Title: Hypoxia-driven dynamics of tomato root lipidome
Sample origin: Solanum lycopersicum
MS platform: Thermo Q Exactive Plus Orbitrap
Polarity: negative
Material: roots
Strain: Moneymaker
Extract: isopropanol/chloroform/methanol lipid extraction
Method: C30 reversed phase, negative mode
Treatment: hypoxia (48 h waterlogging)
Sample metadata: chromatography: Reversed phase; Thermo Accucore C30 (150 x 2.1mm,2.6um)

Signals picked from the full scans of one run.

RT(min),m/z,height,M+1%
8.35,527.3950,5.6e4,-
8.38,580.3619,2.5e5,34
8.38,331.8286,5.3e4,-
8.38,116.9690,5.0e4,-
8.46,117.9177,5.1e5,-
8.46,661.3877,1.5e5,-
8.46,158.9679,8.8e4,-
8.46,951.5316,6.8e4,-
8.46,193.0375,6.7e4,-
8.46,642.4666,5.8e4,-
8.49,734.4769,1.3e5,50
8.49,754.5028,1.0e5,52
8.49,923.5064,6.3e4,51
8.51,115.8786,1.2e5,-
8.51,513.3794,1.2e5,37
8.51,116.8860,6.7e4,-
8.54,116.9311,6.7e4,-
8.54,744.4822,6.6e4,-
8.54,204.8819,5.9e4,-
8.56,127.0388,9.6e4,-
8.56,163.8963,7.0e4,-
8.56,840.5398,6.5e4,57
8.56,750.4345,4.9e4,-
8.59,641.4634,1.5e5,-
8.59,199.1693,1.2e5,-
8.59,484.4007,8.4e4,-
8.59,158.9689,7.9e4,-
8.59,642.3893,7.9e4,-
8.59,520.3771,7.8e4,-
8.59,547.3965,6.8e4,-
8.59,662.3911,6.5e4,-
8.62,327.2904,1.9e5,23
8.62,729.1773,8.2e4,58
8.64,115.9150,1.2e5,-
8.64,112.9977,5.7e4,-
8.67,158.8921,5.9e4,-
8.70,112.9803,1.5e5,-
8.70,260.8989,1.4e5,-
8.70,567.3664,9.9e4,-
8.70,144.9160,8.3e4,-
8.70,144.9796,7.4e4,-
8.70,461.3635,6.3e4,-
8.70,776.4505,5.3e4,-
8.72,112.9448,1.6e5,-
8.75,128.9272,1.0e5,-
8.75,144.9284,8.8e4,-
8.75,418.8761,7.4e4,32
8.75,159.9817,7.0e4,-
8.78,113.0240,1.2e5,-
8.78,116.9233,9.9e4,-
8.78,116.9314,7.1e4,-
8.80,399.3478,1.4e5,27
8.80,695.4734,6.8e4,-
8.80,193.9306,5.4e4,-
8.83,336.8556,1.4e5,-
8.83,330.8568,8.1e4,-
8.83,742.4665,6.1e4,-
8.86,114.9327,5.2e5,-
8.86,542.1643,2.2e5,42
8.86,115.9603,1.2e5,-
8.86,334.8547,9.9e4,-
8.86,202.8567,6.2e4,-
8.86,294.9503,5.4e4,-
8.88,248.9602,1.7e5,-
8.88,158.9685,1.4e5,-
8.88,158.9085,1.1e5,-
8.88,116.9236,9.2e4,-
8.88,280.8981,6.6e4,-
8.88,338.8576,6.2e4,-
8.91,794.4976,4.4e5,63
8.91,737.4402,8.5e4,-
8.91,160.9900,8.3e4,-
8.91,412.1922,6.4e4,-
8.91,204.9397,5.7e4,-
8.94,333.8559,7.9e4,-
8.94,274.8958,7.2e4,-
8.94,399.1843,7.2e4,-
8.94,112.9976,7.0e4,-
8.94,335.8561,5.7e4,-
8.96,593.4057,2.8e5,34
8.96,136.8904,2.4e5,-
8.96,158.9674,1.6e5,-
8.96,283.2643,1.4e5,26
8.96,827.4715,1.4e5,42
8.96,159.0389,1.3e5,-
8.96,190.8875,1.2e5,-
8.96,135.8936,1.1e5,-
8.96,329.2697,1.1e5,-
8.96,768.4820,1.1e5,42
8.96,158.9109,8.3e4,-
8.96,629.1262,5.8e4,42
8.96,461.1446,5.8e4,-
8.96,381.1949,5.5e4,-
8.96,844.5704,5.5e4,-
8.99,222.8777,3.5e5,-
8.99,219.8781,2.3e5,-
8.99,643.1783,1.9e5,55
8.99,224.8797,1.4e5,-
8.99,221.8782,1.4e5,-
8.99,218.8774,1.3e5,-
8.99,188.8869,9.7e4,-
8.99,176.9123,6.6e4,-
8.99,192.8896,6.6e4,-
8.99,100.9446,5.5e4,-
9.02,536.3719,8.9e4,-
9.02,159.0408,8.8e4,-
9.02,116.9236,8.0e4,-
9.02,144.9163,6.2e4,-
9.04,112.9802,1.6e5,-
9.04,112.9808,1.5e5,-
9.07,527.3950,3.2e5,43
9.07,115.9156,9.6e4,-
9.07,655.4789,4.9e4,-
9.10,619.4214,3.0e5,-
9.10,683.4736,1.3e5,47
9.10,127.0387,8.9e4,-
9.15,113.0236,1.8e5,-
9.15,116.9314,5.5e4,-
9.18,620.4247,1.6e5,-
9.20,399.3479,1.2e5,-
9.23,706.4450,1.6e5,52
9.23,818.5548,5.9e4,41
9.26,173.9252,2.6e5,-
9.26,837.4826,1.9e5,54
9.28,257.9084,1.2e5,-
9.28,757.4858,7.2e4,-
9.28,112.9974,6.7e4,-
9.31,583.1363,5.0e4,36
9.34,594.3776,1.5e5,37
9.34,163.8963,5.0e4,-
9.37,551.1985,1.4e5,23
9.37,943.4272,5.7e4,-
9.39,597.1885,1.5e5,41
9.39,248.9602,6.0e4,-
9.42,756.4820,1.4e5,-
9.42,680.4296,5.4e4,-
9.44,820.5135,2.9e5,50
9.44,112.9453,1.5e5,-
9.44,789.4798,1.4e5,50
9.47,332.8264,1.0e5,-
9.47,112.9976,6.4e4,-
9.49,663.4031,3.8e5,42
9.49,588.4301,1.8e5,27
9.49,669.4583,1.6e5,47
9.49,608.3936,9.7e4,-
9.49,633.4369,6.1e4,-
9.49,144.9154,5.6e4,-
9.52,113.0231,2.2e5,-
9.52,770.4979,8.4e4,61
9.52,116.9679,5.4e4,-
9.55,801.4559,4.2e5,45
9.55,697.4896,2.0e5,33
9.55,115.9597,9.2e4,-
9.55,417.8756,7.9e4,-
9.55,333.8558,6.9e4,-
9.55,144.9280,6.1e4,-
9.55,144.9783,5.5e4,-
9.58,303.8984,2.8e5,23
9.58,201.8583,1.2e5,-
9.58,198.8636,6.0e4,-
9.58,158.8920,5.1e4,-
9.60,336.8554,1.0e5,-
9.60,341.3060,1.0e5,33
9.60,407.1687,7.9e4,-
9.60,260.8991,5.9e4,-
9.60,135.8935,5.6e4,-
9.60,274.8958,5.0e4,-
9.63,134.8933,4.6e5,-
9.63,607.4215,2.5e5,35
9.63,256.9061,1.2e5,-
9.63,778.4665,1.1e5,60
9.63,115.9148,9.9e4,-
9.63,334.8545,7.8e4,-
9.63,330.8569,6.0e4,-
9.63,116.8856,5.3e4,-
9.63,158.9831,5.2e4,-
9.66,117.9177,4.3e5,-
9.66,134.9205,1.7e5,-
9.66,136.8903,1.6e5,-
9.66,112.9976,6.8e4,-
9.66,116.9312,6.0e4,-
9.66,144.9301,5.0e4,-
9.68,643.1782,2.1e5,52
9.68,160.9173,1.5e5,-
9.68,157.8999,7.5e4,-
9.68,144.9161,6.4e4,-
9.68,405.3373,5.8e4,-
9.71,112.9802,1.6e5,-
9.71,158.9674,1.0e5,-
9.71,160.9899,8.5e4,-
9.71,855.3749,6.2e4,42
9.74,765.4713,1.1e5,51
9.74,159.0390,9.1e4,-
9.74,668.4297,7.7e4,-
9.76,732.4608,9.9e4,62
9.76,840.5392,4.9e4,-
9.79,803.1967,1.2e5,-
9.79,805.1959,9.8e4,-
9.79,115.8797,8.3e4,-
9.79,115.9608,8.1e4,-
9.79,159.0410,6.2e4,-
9.84,619.4214,4.0e5,38
9.84,683.4740,2.6e5,56
9.84,713.4400,1.1e5,54
9.84,429.2944,9.9e4,33
9.84,127.0387,9.7e4,-
9.87,148.9378,8.9e4,-
9.90,158.9689,6.5e4,-
9.92,200.8839,5.0e4,-
9.95,829.4874,2.1e5,57
9.95,808.5135,9.8e4,65
9.95,711.5055,5.1e4,-
9.98,102.9305,1.4e5,-
9.98,158.9812,1.2e5,-
9.98,115.9236,1.2e5,-
9.98,804.1975,1.0e5,-
9.98,144.9585,7.5e4,-
9.98,116.9315,7.3e4,-
9.98,335.8561,6.7e4,-
10.00,117.9177,4.8e5,-
10.00,259.9005,2.0e5,-
10.00,633.4370,1.3e5,40
10.00,115.8785,1.1e5,-
10.00,158.9098,9.0e4,-
10.00,116.9237,8.7e4,-
10.00,803.4708,8.0e4,-
10.00,417.8756,7.9e4,-
10.00,577.4143,7.3e4,-
10.00,144.8653,6.1e4,-
10.00,116.8863,6.1e4,-
10.00,193.9307,5.7e4,-
10.00,490.7855,5.7e4,-
10.03,199.8503,3.2e5,25
10.03,112.9448,1.6e5,-
10.03,162.8923,1.6e5,-
10.03,160.9344,1.3e5,-
10.03,160.8915,1.1e5,-
10.03,665.4189,1.0e5,48
10.03,158.9680,9.4e4,-
10.03,161.8929,6.7e4,-
10.03,203.8830,6.1e4,-
10.03,590.4459,5.8e4,-
10.05,332.8265,9.7e4,-
10.08,112.9803,1.6e5,-
10.08,213.9181,5.5e4,-
10.14,638.4401,3.0e5,37
10.14,815.4716,9.6e4,39
10.14,112.9976,6.6e4,-
10.16,113.0235,2.2e5,-
10.16,730.5113,6.2e4,-
10.18,669.4949,6.1e4,41
10.22,839.4980,3.6e5,44
10.22,146.9222,2.9e5,-
10.22,112.9460,1.2e5,-
10.22,971.4581,5.3e4,59
10.24,697.4896,4.1e5,39
10.24,512.4319,9.2e4,38
10.24,199.1695,8.3e4,-
10.24,670.4203,6.1e4,39
10.24,762.5052,5.0e4,-
10.26,817.4873,3.0e5,49
10.26,227.2007,1.4e5,-
10.26,437.2055,6.5e4,33
10.26,548.4089,6.3e4,37
10.26,575.4276,6.2e4,-
10.29,691.4343,5.1e5,41
10.29,127.0387,8.7e4,-
10.29,728.5318,6.5e4,61
10.31,109.0663,1.6e5,-
10.31,608.3932,9.6e4,33
10.31,109.1778,9.2e4,-
10.31,159.0382,6.1e4,-
10.39,621.4370,4.4e5,44
10.39,135.8935,5.9e4,-
10.42,133.9223,4.3e5,-
10.42,220.8769,2.3e5,-
10.42,780.4824,8.7e4,34
10.42,184.8889,8.4e4,-
10.42,112.9975,6.1e4,-
10.45,216.8790,1.9e5,-
10.45,187.8879,8.9e4,-
10.45,806.4962,7.9e4,-
10.45,189.8881,5.6e4,-
10.50,146.9218,3.4e5,-
10.50,791.4945,8.7e4,-
10.50,545.3566,5.3e4,-
10.56,574.4509,4.0e5,35
10.56,112.9801,1.7e5,-
10.58,117.9177,3.4e5,-
10.58,810.5290,2.3e5,54
10.58,597.1884,2.0e5,-
10.58,712.4910,1.2e5,43
10.58,115.9147,7.3e4,-
10.58,128.8953,5.9e4,-
10.61,643.1783,2.1e5,47
10.61,595.3981,9.9e4,-
10.61,437.2056,8.7e4,-
10.61,401.3271,8.5e4,31
10.61,469.3144,6.7e4,-
10.61,883.4062,5.4e4,70
10.64,789.5157,1.4e5,49
10.64,639.4031,1.4e5,-
10.66,112.9461,1.5e5,-
10.66,843.5021,8.1e4,45
10.66,116.9233,6.3e4,-
10.66,158.8921,5.5e4,-
10.69,117.9177,5.0e5,-
10.69,772.5116,4.7e5,46
10.69,259.9005,4.2e5,7
10.69,130.9277,3.0e5,-
10.69,256.9061,2.4e5,-
10.69,201.8583,2.4e5,-
10.69,160.9782,2.1e5,-
10.69,216.8532,2.1e5,-
10.69,136.8904,1.3e5,-
10.69,115.9236,1.3e5,-
10.69,128.9272,1.3e5,-
10.69,210.9158,1.1e5,-
10.69,784.5131,1.0e5,59
10.69,115.9605,9.1e4,-
10.69,333.8558,9.0e4,-
10.69,330.8568,9.0e4,-
10.69,160.9900,7.8e4,-
10.69,116.9310,5.7e4,-
10.69,332.8551,5.6e4,-
10.69,214.9087,5.5e4,-
10.69,711.5050,5.3e4,-
10.72,134.8933,4.8e5,-
10.72,100.9245,4.2e5,-
10.72,199.8503,3.8e5,25
10.72,303.8984,3.2e5,29
10.72,160.9173,1.6e5,-
10.72,213.9101,1.6e5,11
10.72,260.8989,1.2e5,-
10.72,417.8757,1.1e5,35
10.72,198.8636,1.0e5,-
10.72,115.8798,7.9e4,-
10.72,144.9585,7.4e4,-
10.72,115.9404,7.1e4,-
10.72,158.9109,6.6e4,-
10.72,228.9053,6.5e4,-
10.72,338.8574,5.2e4,-
10.74,729.4712,1.6e5,46
10.74,160.9344,1.2e5,-
10.74,158.9813,1.2e5,-
10.74,805.4866,1.1e5,64
10.74,158.9087,9.6e4,-
10.74,334.8547,9.4e4,-
10.74,158.9671,8.3e4,-
10.74,144.8651,6.7e4,-
10.74,116.8857,6.2e4,-
10.77,102.9305,1.4e5,-
10.77,336.8556,1.4e5,-
10.77,115.9591,9.8e4,-
10.77,119.9229,7.8e4,-
10.77,157.8999,6.7e4,-
10.77,842.5550,6.4e4,-
10.77,335.8560,6.4e4,-
10.77,640.4061,5.1e4,-
10.77,559.4033,5.0e4,-
10.80,764.4871,3.6e5,49
10.80,145.9255,1.5e5,-
10.80,156.8938,1.1e5,-
10.80,127.0387,9.0e4,-
10.80,116.9677,5.4e4,-
10.80,144.9782,5.3e4,-
10.82,112.9804,1.5e5,-
10.82,115.8784,1.2e5,-
10.82,843.5577,5.8e4,-
10.85,618.4770,2.4e5,51
10.85,561.4188,8.7e4,-
10.85,204.8819,6.3e4,-
10.85,314.8606,5.3e4,-
10.88,824.5448,1.5e5,42
10.88,778.5025,9.8e4,61
10.88,203.8830,5.5e4,-
10.88,158.9897,5.4e4,-
10.90,342.8549,2.7e5,-
10.90,332.8264,9.8e4,-
10.90,598.1908,8.2e4,-
10.93,147.9200,2.1e5,-
10.93,341.8572,1.9e5,-
10.93,112.9883,1.7e5,-
10.93,343.8523,8.0e4,-
10.93,816.5393,8.0e4,-
10.93,206.8826,7.9e4,-
10.93,629.1266,6.1e4,-
10.96,583.1360,6.4e4,-
10.98,722.4765,2.6e5,41
10.98,752.5229,1.3e5,37
10.98,257.9083,1.1e5,-
10.98,261.9140,7.7e4,-
10.98,407.3529,6.6e4,-
10.98,183.8969,5.7e4,-
10.98,116.9221,5.2e4,-
11.01,708.4610,3.2e5,42
11.01,113.0229,2.5e5,-
11.01,114.9885,1.5e5,-
11.01,159.0389,8.4e4,-
11.01,793.5111,8.0e4,-
